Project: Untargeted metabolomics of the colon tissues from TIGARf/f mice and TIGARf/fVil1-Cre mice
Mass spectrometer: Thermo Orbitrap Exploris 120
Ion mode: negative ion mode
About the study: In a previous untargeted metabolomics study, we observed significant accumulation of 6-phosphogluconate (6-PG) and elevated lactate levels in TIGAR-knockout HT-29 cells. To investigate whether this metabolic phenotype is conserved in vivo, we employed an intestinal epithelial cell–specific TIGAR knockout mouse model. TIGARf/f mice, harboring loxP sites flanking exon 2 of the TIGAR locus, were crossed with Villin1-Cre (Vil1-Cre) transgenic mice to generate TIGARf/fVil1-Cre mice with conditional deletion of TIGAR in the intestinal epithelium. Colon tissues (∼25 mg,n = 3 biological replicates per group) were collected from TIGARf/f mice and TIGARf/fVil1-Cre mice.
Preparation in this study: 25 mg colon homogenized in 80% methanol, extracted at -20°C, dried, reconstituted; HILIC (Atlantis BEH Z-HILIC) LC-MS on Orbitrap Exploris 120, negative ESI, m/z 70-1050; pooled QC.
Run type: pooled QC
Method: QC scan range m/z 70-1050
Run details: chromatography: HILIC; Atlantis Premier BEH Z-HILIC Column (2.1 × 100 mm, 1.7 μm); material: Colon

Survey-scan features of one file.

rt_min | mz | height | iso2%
4.25 | 567.0059 | 1.9e5 | -
4.25 | 873.9842 | 1.8e5 | -
4.25 | 701.0227 | 1.8e5 | -
4.25 | 591.0246 | 1.7e5 | -
4.25 | 362.9810 | 1.6e5 | -
4.25 | 178.9837 | 1.5e5 | -
4.25 | 127.9966 | 1.5e5 | -
4.25 | 280.9785 | 1.5e5 | -
4.25 | 731.0121 | 1.4e5 | -
4.25 | 444.9841 | 1.4e5 | -
4.25 | 165.0404 | 1.2e5 | -
4.25 | 263.0125 | 1.2e5 | -
4.25 | 171.0275 | 1.1e5 | -
4.25 | 529.0375 | 1.1e5 | -
4.25 | 611.0404 | 8.8e4 | -
4.25 | 82.1116 | 8.2e4 | -
4.25 | 76.9700 | 8.1e4 | -
4.25 | 610.0693 | 7.9e4 | -
4.25 | 234.9817 | 7.3e4 | -
4.25 | 320.9972 | 7.3e4 | -
4.25 | 673.0275 | 6.9e4 | -
4.25 | 799.0070 | 6.6e4 | -
4.25 | 253.2171 | 5.5e4 | -
4.25 | 91.2232 | 5.2e4 | -
4.26 | 832.9834 | 2.1e5 | -
4.26 | 447.0343 | 2.0e5 | -
4.26 | 967.9672 | 1.8e5 | -
4.26 | 709.9777 | 1.8e5 | -
4.26 | 779.9988 | 1.4e5 | -
4.26 | 299.0061 | 1.4e5 | -
4.26 | 118.9695 | 1.3e5 | -
4.26 | 803.9619 | 1.2e5 | -
4.26 | 762.9594 | 1.1e5 | -
4.26 | 526.9877 | 1.1e5 | -
4.26 | 198.9756 | 1.1e5 | -
4.26 | 174.0020 | 1.1e5 | -
4.26 | 463.0116 | 1.0e5 | -
4.26 | 724.9843 | 9.8e4 | -
4.26 | 328.9842 | 9.8e4 | -
4.26 | 166.9836 | 9.6e4 | -
4.26 | 938.9486 | 9.2e4 | -
4.26 | 94.9806 | 8.7e4 | -
4.26 | 1032.9281 | 7.9e4 | -
4.26 | 717.0052 | 7.5e4 | -
4.26 | 918.9784 | 7.5e4 | -
4.26 | 149.0468 | 6.8e4 | -
4.26 | 806.9865 | 6.3e4 | -
4.26 | 125.0432 | 6.2e4 | -
4.26 | 101.9809 | 4.9e4 | -
4.26 | 960.9645 | 4.7e4 | -
4.27 | 196.9943 | 1.8e5 | -
4.27 | 298.1297 | 1.5e5 | -
4.27 | 181.0288 | 1.1e5 | -
4.27 | 642.9815 | 6.4e4 | -
4.29 | 754.9749 | 1.1e5 | -
4.29 | 823.9763 | 4.0e4 | -
4.29 | 232.9246 | 1.5e5 | -
4.29 | 160.9354 | 8.5e4 | -
4.29 | 159.9391 | 3.7e4 | -
4.29 | 193.0870 | 3.3e4 | -
4.29 | 92.0128 | 2.5e4 | -
4.30 | 632.9515 | 1.2e5 | -
4.30 | 741.9738 | 8.5e4 | -
4.30 | 634.9488 | 3.8e4 | -
4.30 | 522.9519 | 3.5e4 | -
4.30 | 411.9902 | 3.3e4 | -
4.30 | 604.9542 | 3.1e4 | -
4.30 | 686.9564 | 2.9e4 | -
4.30 | 154.0624 | 2.9e4 | -
4.31 | 672.9715 | 1.3e5 | -
4.31 | 714.9551 | 9.6e4 | -
4.31 | 577.9680 | 7.3e4 | -
4.31 | 157.0356 | 5.2e4 | -
4.31 | 881.0106 | 3.7e4 | -
4.31 | 276.9429 | 2.5e4 | -
4.32 | 124.0073 | 6.5e4 | -
4.32 | 550.9483 | 5.4e4 | -
4.32 | 223.0373 | 3.1e4 | -
4.32 | 440.9482 | 2.8e4 | -
4.32 | 648.9264 | 5.3e4 | -
4.32 | 156.9122 | 3.1e4 | -
4.32 | 800.0099 | 2.3e4 | -
4.33 | 659.9712 | 8.9e4 | -
4.33 | 730.9295 | 4.7e4 | -
4.33 | 712.9625 | 3.9e4 | -
4.33 | 236.9922 | 2.6e4 | -
4.33 | 104.0128 | 2.4e4 | -
4.34 | 635.0017 | 6.4e4 | -
4.34 | 524.9954 | 3.7e4 | -
4.34 | 446.9815 | 3.5e4 | -
4.34 | 347.9894 | 3.2e4 | -
4.34 | 468.9456 | 3.0e4 | -
4.34 | 367.9529 | 2.9e4 | -
4.34 | 114.9206 | 2.6e4 | -
4.34 | 630.9592 | 2.5e4 | -
4.34 | 799.9305 | 2.4e4 | -
4.34 | 365.1348 | 2.3e4 | -
4.34 | 473.0073 | 2.3e4 | -
4.35 | 286.0031 | 3.1e4 | -
4.36 | 143.9156 | 2.9e4 | -
4.36 | 269.2487 | 2.7e4 | -
4.36 | 449.0329 | 2.5e4 | -
4.36 | 590.9672 | 8.8e4 | -
4.36 | 732.9805 | 5.8e4 | -
4.36 | 542.9617 | 2.6e4 | -
4.36 | 320.9712 | 2.5e4 | -
4.36 | 91.0298 | 2.4e4 | -
4.37 | 121.9440 | 9.4e4 | -
4.37 | 666.9516 | 2.7e4 | -
4.37 | 748.9552 | 2.4e4 | -
4.38 | 364.9782 | 4.7e4 | -
4.38 | 448.0364 | 4.3e4 | -
4.38 | 552.9987 | 4.3e4 | -
4.38 | 303.2330 | 3.6e4 | -
4.38 | 812.9319 | 3.6e4 | -
4.38 | 269.2122 | 3.0e4 | -
4.38 | 94.9250 | 2.9e4 | -
4.38 | 692.9597 | 2.3e4 | -
4.39 | 321.0829 | 5.7e4 | -
4.39 | 675.9454 | 4.7e4 | -
4.39 | 757.9485 | 4.3e4 | -
4.39 | 92.9280 | 4.2e4 | -
4.39 | 310.9721 | 3.7e4 | -
4.39 | 146.9582 | 3.2e4 | -
4.39 | 688.9452 | 2.6e4 | -
4.39 | 552.9462 | 2.3e4 | -
4.40 | 162.9398 | 5.5e4 | -
4.40 | 282.9755 | 4.3e4 | -
4.40 | 708.9366 | 3.8e4 | -
4.40 | 717.9290 | 3.5e4 | -
4.40 | 156.9908 | 5.5e4 | -
4.40 | 413.9614 | 4.2e4 | -
4.40 | 830.9583 | 2.8e4 | -
4.40 | 637.9762 | 2.6e4 | -
4.41 | 814.9832 | 4.7e4 | -
4.41 | 584.9480 | 3.2e4 | -
4.41 | 566.9229 | 3.1e4 | -
4.41 | 405.9739 | 2.9e4 | -
4.41 | 626.9339 | 2.5e4 | -
4.41 | 624.9648 | 2.4e4 | -
4.43 | 651.9829 | 4.4e4 | -
4.43 | 744.9483 | 3.1e4 | -
4.43 | 426.9610 | 2.7e4 | -
4.44 | 386.9425 | 5.2e4 | -
4.44 | 474.9779 | 3.2e4 | -
4.44 | 146.9581 | 3.0e4 | -
4.44 | 91.0301 | 2.8e4 | -
4.44 | 192.9113 | 2.7e4 | -
4.44 | 547.9887 | 2.4e4 | -
4.44 | 124.0074 | 5.3e4 | -
4.44 | 272.8832 | 4.6e4 | -
4.44 | 593.9418 | 4.3e4 | -
4.44 | 638.9832 | 3.8e4 | -
4.44 | 487.9770 | 2.8e4 | -
4.44 | 629.9910 | 2.5e4 | -
4.44 | 690.9129 | 2.4e4 | -
4.44 | 442.9920 | 2.3e4 | -
4.44 | 532.0119 | 2.2e4 | -
4.45 | 650.9779 | 5.2e4 | -
4.45 | 447.9588 | 3.3e4 | -
4.45 | 568.9753 | 3.2e4 | -
4.45 | 368.0056 | 3.1e4 | -
4.46 | 236.9712 | 4.1e4 | -
4.46 | 331.9588 | 3.9e4 | -
4.46 | 187.0975 | 3.0e4 | -
4.46 | 358.9455 | 2.5e4 | -
4.46 | 484.9784 | 2.3e4 | -
4.46 | 112.9993 | 2.3e4 | -
4.47 | 611.9642 | 3.8e4 | -
4.47 | 556.9810 | 3.7e4 | -
4.47 | 511.9959 | 3.4e4 | -
4.47 | 651.9008 | 2.4e4 | -
4.47 | 176.8173 | 2.3e4 | -
4.47 | 132.8678 | 1.5e5 | -
4.47 | 529.9618 | 3.3e4 | -
4.47 | 224.1655 | 3.1e4 | -
4.47 | 311.1685 | 2.7e4 | -
4.48 | 134.8652 | 9.3e4 | -
4.48 | 112.9225 | 5.8e4 | -
4.48 | 216.0363 | 5.3e4 | -
4.48 | 211.8826 | 4.7e4 | -
4.48 | 635.9262 | 4.7e4 | -
4.48 | 363.9859 | 4.6e4 | -
4.48 | 662.9449 | 4.6e4 | -
4.48 | 116.9343 | 4.3e4 | -
4.48 | 80.9168 | 4.3e4 | -
4.48 | 136.8629 | 3.8e4 | -
4.48 | 462.0449 | 3.6e4 | -
4.48 | 178.8151 | 3.6e4 | -
4.48 | 566.0433 | 3.4e4 | -
4.48 | 429.9928 | 3.2e4 | -
4.48 | 103.0036 | 3.0e4 | -
4.48 | 159.0023 | 2.8e4 | -
4.48 | 112.9879 | 2.2e4 | -
4.49 | 123.9021 | 1.6e5 | -
4.49 | 156.0278 | 1.0e5 | -
4.49 | 224.8034 | 8.7e4 | -
4.49 | 290.9449 | 7.8e4 | -
4.49 | 226.8012 | 6.7e4 | -
4.49 | 113.0244 | 5.3e4 | -
4.49 | 85.9996 | 4.9e4 | -
4.49 | 232.0139 | 4.8e4 | -
4.49 | 402.0369 | 4.7e4 | -
4.49 | 103.9567 | 2.8e4 | -
4.49 | 221.1546 | 2.8e4 | -
4.49 | 527.9923 | 2.7e4 | -
4.49 | 110.0247 | 2.6e4 | -
4.49 | 384.9869 | 2.6e4 | -
4.49 | 380.0421 | 2.5e4 | -
4.49 | 735.9542 | 2.4e4 | -
4.49 | 154.0623 | 2.4e4 | -
4.49 | 484.0399 | 2.3e4 | -
4.49 | 146.0247 | 2.3e4 | -
4.50 | 173.0091 | 1.7e5 | -
4.50 | 260.0023 | 1.0e5 | -
4.50 | 361.0122 | 9.1e4 | -
4.50 | 226.9965 | 8.9e4 | -
4.50 | 254.0154 | 7.6e4 | -
4.50 | 85.0295 | 7.5e4 | -
4.50 | 236.0047 | 7.5e4 | -
4.50 | 125.8999 | 6.6e4 | -
4.50 | 274.9502 | 6.3e4 | -
4.50 | 320.0339 | 4.8e4 | -
4.50 | 174.0171 | 3.9e4 | -
4.50 | 553.9234 | 2.9e4 | -
4.50 | 199.1703 | 2.6e4 | -
4.50 | 171.9577 | 2.5e4 | -
4.51 | 127.0509 | 1.5e5 | -
4.51 | 99.0087 | 7.6e4 | -
4.51 | 201.9500 | 2.9e4 | -
4.51 | 132.9002 | 2.3e4 | -
4.51 | 275.0409 | 4.5e4 | -
4.51 | 208.9856 | 3.5e4 | -
4.52 | 391.0708 | 1.2e5 | -
4.52 | 416.0270 | 4.6e4 | -
4.52 | 659.0615 | 3.5e4 | -
4.52 | 511.0295 | 3.5e4 | -
4.52 | 228.9690 | 3.0e4 | -
4.53 | 167.0437 | 1.8e5 | -
4.53 | 313.1129 | 1.8e5 | -
4.53 | 249.0468 | 1.3e5 | -
4.53 | 331.0498 | 1.0e5 | -
4.53 | 555.0779 | 9.9e4 | -
4.53 | 309.0680 | 9.2e4 | -
4.53 | 473.0751 | 8.9e4 | -
4.53 | 577.0588 | 7.9e4 | -
4.53 | 109.0407 | 7.1e4 | -
4.53 | 743.0438 | 5.5e4 | -
4.53 | 558.0519 | 5.5e4 | -
4.53 | 476.0485 | 4.8e4 | -
4.53 | 580.0333 | 4.6e4 | -
4.53 | 722.0568 | 3.7e4 | -
4.53 | 559.1217 | 3.7e4 | -
4.53 | 205.0174 | 3.5e4 | -
4.53 | 562.0953 | 3.4e4 | -
4.53 | 477.1187 | 3.3e4 | -
4.53 | 683.0226 | 3.1e4 | -
4.53 | 601.0200 | 2.8e4 | -
4.53 | 164.0716 | 2.6e4 | -
4.53 | 735.0574 | 2.5e4 | -
4.53 | 907.0475 | 2.3e4 | -
4.53 | 781.0014 | 2.3e4 | -
4.54 | 413.0524 | 1.7e5 | -
4.54 | 637.0799 | 6.9e4 | -
4.54 | 389.0079 | 4.7e4 | -
4.54 | 641.1247 | 3.8e4 | -
4.54 | 759.0170 | 3.6e4 | -
4.54 | 571.0489 | 3.3e4 | -
4.54 | 394.0451 | 3.1e4 | -
4.54 | 723.1267 | 2.8e4 | -
4.54 | 841.0169 | 2.8e4 | -
4.54 | 395.1156 | 2.7e4 | -
4.54 | 531.0332 | 2.5e4 | -
4.54 | 391.0574 | 2.5e4 | -
4.54 | 309.0562 | 2.5e4 | -
4.54 | 84.9906 | 1.9e5 | -
4.54 | 160.0376 | 1.5e5 | -
4.54 | 135.0424 | 1.3e5 | -
4.54 | 80.0016 | 1.2e5 | -
4.54 | 161.0217 | 1.2e5 | -
4.54 | 146.0346 | 1.2e5 | -
4.54 | 495.0558 | 1.1e5 | -
4.54 | 133.0268 | 1.0e5 | -
4.54 | 118.0159 | 9.1e4 | -
4.54 | 144.0315 | 8.6e4 | -
4.54 | 117.0207 | 8.3e4 | -
4.54 | 121.0156 | 8.0e4 | -
4.54 | 109.0156 | 7.0e4 | -
4.54 | 119.0236 | 6.6e4 | -
4.54 | 92.0128 | 6.5e4 | -
4.54 | 136.0265 | 5.4e4 | -
4.54 | 157.0393 | 5.2e4 | -
4.54 | 250.9757 | 5.2e4 | -
4.54 | 184.9842 | 5.1e4 | -
4.54 | 288.9790 | 4.9e4 | -
4.54 | 719.0825 | 4.7e4 | -
4.54 | 159.0424 | 4.5e4 | -
4.54 | 112.0152 | 4.4e4 | -
4.54 | 104.0128 | 4.4e4 | -
4.54 | 174.9823 | 3.7e4 | -
4.54 | 640.0535 | 3.7e4 | -
4.54 | 134.0108 | 3.5e4 | -
4.54 | 498.0301 | 3.3e4 | -
4.54 | 765.0259 | 3.1e4 | -
4.54 | 761.9917 | 3.0e4 | -
4.54 | 449.0304 | 3.0e4 | -
4.54 | 146.9582 | 2.9e4 | -
4.54 | 499.1006 | 2.9e4 | -
4.54 | 746.0178 | 2.8e4 | -
4.54 | 662.0373 | 2.8e4 | -
4.54 | 719.0022 | 2.7e4 | -
4.54 | 90.0097 | 2.7e4 | -
4.54 | 125.0356 | 2.7e4 | -
4.54 | 489.0454 | 2.6e4 | -
4.54 | 593.0333 | 2.6e4 | -
4.54 | 429.0265 | 2.3e4 | -
4.54 | 613.0364 | 2.2e4 | -
4.55 | 825.0458 | 3.7e4 | -
4.55 | 312.0426 | 2.8e4 | -
4.55 | 367.0267 | 2.8e4 | -
4.55 | 653.0518 | 2.5e4 | -
4.55 | 801.0061 | 2.3e4 | -
4.56 | 661.0397 | 3.0e4 | -
4.56 | 606.9396 | 2.5e4 | -
4.57 | 388.1090 | 3.3e4 | -
4.57 | 635.9270 | 2.9e4 | -
4.57 | 730.9293 | 2.6e4 | -
4.57 | 192.9113 | 2.5e4 | -
4.58 | 325.1139 | 7.9e4 | -
4.58 | 195.9058 | 7.2e4 | -
4.58 | 176.8952 | 3.2e4 | -
4.58 | 740.0017 | 3.2e4 | -
4.58 | 368.0057 | 3.2e4 | -
4.58 | 778.9931 | 2.3e4 | -
4.58 | 611.9640 | 2.9e4 | -
4.58 | 662.9448 | 2.3e4 | -
4.59 | 552.9980 | 3.0e4 | -
4.59 | 239.0597 | 2.4e4 | -
4.59 | 159.9392 | 2.3e4 | -
4.60 | 78.9587 | 5.6e4 | -
4.60 | 143.9156 | 3.5e4 | -
4.61 | 116.0717 | 6.2e4 | -
4.61 | 647.9883 | 5.2e4 | -
4.61 | 116.0254 | 2.4e4 | -
4.62 | 832.0955 | 6.6e4 | -
4.62 | 750.0912 | 5.0e4 | -
4.62 | 668.9751 | 4.8e4 | -
4.62 | 727.0171 | 4.0e4 | -
4.62 | 496.9811 | 3.8e4 | -
4.62 | 835.0691 | 3.7e4 | -
4.62 | 660.9868 | 3.6e4 | -
4.62 | 581.9591 | 2.6e4 | -
4.62 | 398.1193 | 1.9e5 | -
4.62 | 480.1235 | 1.5e5 | -
4.62 | 253.0094 | 1.5e5 | -
4.62 | 135.0298 | 1.5e5 | -
4.62 | 562.1272 | 1.2e5 | -
4.62 | 317.0018 | 1.2e5 | -
4.62 | 565.9861 | 1.1e5 | -
4.62 | 483.9825 | 1.0e5 | -
4.62 | 168.0430 | 1.0e5 | -
4.62 | 356.9937 | 7.3e4 | -
4.62 | 740.1996 | 7.0e4 | -
4.62 | 574.1048 | 6.3e4 | -
4.62 | 738.1113 | 6.0e4 | -
4.62 | 401.9792 | 5.9e4 | -
4.62 | 578.9838 | 5.7e4 | -
4.62 | 420.9863 | 5.2e4 | -
4.62 | 820.1132 | 5.2e4 | -
4.62 | 338.9835 | 4.3e4 | -
4.62 | 502.9896 | 4.3e4 | -
4.62 | 319.9765 | 4.2e4 | -
4.62 | 647.1022 | 4.1e4 | -
4.62 | 257.0430 | 3.8e4 | -
4.62 | 324.0830 | 3.3e4 | -
4.62 | 374.9601 | 3.0e4 | -
4.62 | 663.9617 | 3.0e4 | -
4.62 | 302.1008 | 3.0e4 | -
4.62 | 1007.1951 | 2.5e4 | -
4.62 | 243.0762 | 2.5e4 | -
4.62 | 414.9789 | 2.3e4 | -
4.63 | 399.0047 | 2.2e5 | -
4.63 | 563.0121 | 1.9e5 | -
4.63 | 299.1013 | 1.6e5 | -
4.63 | 237.9733 | 1.5e5 | -
4.63 | 78.9590 | 1.4e5 | -
4.63 | 197.0218 | 1.3e5 | -
4.63 | 737.2256 | 1.1e5 | -
4.63 | 274.9913 | 1.0e5 | -
4.63 | 573.2193 | 9.7e4 | -
4.63 | 195.0510 | 9.3e4 | -
4.63 | 656.1071 | 8.4e4 | -
4.63 | 129.0193 | 8.4e4 | -
4.63 | 644.1287 | 8.0e4 | -
4.63 | 565.1007 | 7.2e4 | -
4.63 | 655.2228 | 7.2e4 | -
4.63 | 255.9838 | 6.2e4 | -
4.63 | 292.0722 | 5.7e4 | -
4.63 | 185.0220 | 5.6e4 | -
4.63 | 220.0073 | 5.6e4 | -
